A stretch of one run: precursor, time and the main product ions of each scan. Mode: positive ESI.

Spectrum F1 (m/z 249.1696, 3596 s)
57.036 53
58.950 28
80.999 11
86.029 17
95.089 21
96.966 9
109.002 23
115.081 22
118.030 70
118.927 14
121.051 14
131.079 9
133.068 25
137.025 38
147.047 11
159.008 9
160.038 20
161.002 93
162.104 9
174.810 10
188.980 11
191.094 13
193.126 100
202.894 10
203.251 11
213.153 11
221.026 21
231.063 20

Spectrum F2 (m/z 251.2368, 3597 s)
56.916 11
58.998 100
95.130 12
98.979 20
109.022 3
120.051 10
149.029 23
153.163 5
174.883 3
191.165 5
233.186 9

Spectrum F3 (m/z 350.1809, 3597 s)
57.021 45
70.904 31
84.975 16
96.985 24
99.941 23
113.030 18
119.132 18
133.027 100
138.144 19
147.027 91
148.119 90
149.024 27
162.827 29
175.966 20
177.880 19
199.940 17
211.113 15
213.965 21
228.137 25
229.085 29
230.003 52
237.179 18
262.926 20
272.059 17
305.297 16
306.086 39
314.092 25
320.895 16

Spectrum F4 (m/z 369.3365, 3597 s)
73.003 8
149.050 92
167.026 93
225.006 8
281.096 17
283.083 6
299.044 100
327.142 28

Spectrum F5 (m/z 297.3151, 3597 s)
54.956 31
56.969 22
69.045 17
72.967 34
74.050 13
81.052 12
81.892 15
83.023 15
87.978 14
91.042 27
92.032 11
93.008 18
100.990 19
111.105 10
213.138 10
221.206 13
225.965 85
227.062 58
227.987 100
228.907 21
230.064 16
252.145 11
263.235 15
267.042 13
270.143 10
281.868 16
284.046 27
289.224 12

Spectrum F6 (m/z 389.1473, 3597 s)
71.058 45
91.007 32
100.949 30
110.953 58
128.908 91
149.004 68
164.114 29
166.952 26
218.826 36
223.055 56
224.999 100
226.818 41
227.180 43
228.180 39
229.076 57
239.995 27
241.035 31
269.020 34
286.040 36
287.004 37
299.185 48
300.858 35
301.190 49
302.908 28
328.722 34
329.057 36
343.122 33
370.963 31

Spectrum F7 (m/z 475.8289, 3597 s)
73.042 13
91.041 7
149.055 53
167.039 34
221.152 74
223.028 6
225.002 85
227.087 14
238.232 5
239.025 100
280.999 12
285.039 6
295.082 74
295.710 3
299.069 74
313.014 15
354.916 8
355.260 9
369.069 73

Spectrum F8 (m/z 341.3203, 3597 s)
72.939 34
81.073 4
91.048 41
99.011 100
323.182 4
324.865 14

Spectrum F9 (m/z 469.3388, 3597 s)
64.904 24
70.097 18
97.023 22
110.096 23
136.090 30
142.079 100
170.942 20
178.195 38
183.986 22
230.895 22
235.846 43
242.179 26
254.970 29
282.353 20
311.176 20
326.798 22
339.930 19
354.344 19
356.335 19
366.655 25
395.000 21
395.483 31
407.397 29
411.021 22
423.107 28
433.814 28
446.710 38
451.305 50

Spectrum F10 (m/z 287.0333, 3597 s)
56.916 8
62.910 9
64.977 8
69.012 29
71.004 6
73.096 13
81.072 13
82.946 6
95.067 6
97.092 14
99.030 100
107.075 6
110.969 22
117.131 6
123.114 13
124.946 14
135.082 6
143.055 7
160.993 12
161.803 14
170.952 6
173.939 7
175.016 7
213.016 9
217.901 15
240.986 7
269.190 21
270.966 19

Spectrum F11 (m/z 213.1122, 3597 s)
56.941 36
67.064 13
68.974 100
71.104 10
78.969 12
80.994 22
83.014 17
84.914 16
95.062 15
97.077 35
99.025 57
107.051 15
111.086 32
121.132 20
123.041 9
125.114 7
126.012 26
128.853 6
129.170 9
137.083 14
139.027 6
141.085 44
153.016 16
157.072 20
159.123 7
171.028 14
185.151 18
195.189 12

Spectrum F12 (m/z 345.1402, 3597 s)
56.993 10
75.033 4
81.042 5
91.106 4
101.120 7
115.007 4
146.897 7
162.812 4
186.129 5
187.052 6
204.007 27
205.091 4
214.058 4
217.171 5
222.041 100
222.758 4
224.088 4
229.868 4
234.972 5
239.182 4
251.149 7
254.845 7
283.893 4
285.344 4
292.089 6
309.198 8
327.053 6
328.960 5

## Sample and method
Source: Homo sapiens
Acquired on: Orbitrap Eclipse
Material: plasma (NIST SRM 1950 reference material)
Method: MS/MS in quadrupole linear ion trap
Project: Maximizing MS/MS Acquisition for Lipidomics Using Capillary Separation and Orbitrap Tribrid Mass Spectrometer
